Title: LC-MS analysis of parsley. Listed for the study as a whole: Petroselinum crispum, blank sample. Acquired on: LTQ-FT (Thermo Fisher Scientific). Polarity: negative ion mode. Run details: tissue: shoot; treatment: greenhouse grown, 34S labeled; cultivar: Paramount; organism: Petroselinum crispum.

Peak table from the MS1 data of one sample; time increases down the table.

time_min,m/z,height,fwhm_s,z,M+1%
30.97,714.319,3.7e4,14,1,31
30.97,682.293,2.1e4,12,1,26
31.05,783.256,1.0e5,14,1,33
31.05,218.104,4.4e4,17,1,9
31.05,1082.358,2.6e4,12,1,42
31.05,593.173,2.0e4,19,1,30
31.05,529.097,1.9e4,26,1,21
31.05,1295.376,1.9e4,12,1,60
31.09,711.236,5.9e4,14,1,27
31.09,1159.323,2.7e4,17,1,49
31.09,363.166,2.1e4,14,-,-
31.09,881.293,1.7e4,12,1,43
31.13,315.072,1.1e5,16,1,12
31.13,501.219,2.2e4,24,1,21
31.17,337.151,2.5e4,24,1,18
31.17,395.193,1.9e4,16,-,-
31.21,351.130,8.7e4,9,-,-
31.28,507.209,4.9e4,14,1,21
31.28,391.161,3.2e4,26,1,18
31.28,461.203,2.3e4,14,1,23
31.28,455.177,1.7e4,50,1,21
31.32,279.109,4.9e4,23,-,-
31.32,469.193,4.3e4,14,1,15
31.32,363.166,3.9e4,7,-,-
31.32,423.188,1.9e4,14,1,17
31.32,341.091,1.8e4,16,-,-
31.36,449.167,1.9e4,26,1,19
31.36,643.282,1.8e4,26,1,31
31.40,525.219,5.1e4,14,1,24
31.40,523.204,4.3e4,57,1,25
31.44,755.262,1.7e4,12,1,23
31.48,679.246,2.6e4,17,1,33
31.48,791.225,2.1e4,14,1,33
31.52,363.166,1.0e5,14,1,14
31.52,825.340,2.5e4,17,1,40
31.52,391.125,2.5e4,17,1,14
31.52,773.344,2.0e4,12,1,36
31.56,343.087,3.0e4,24,-,-
31.56,341.092,2.0e4,12,1,11
31.60,325.093,3.2e4,21,1,15
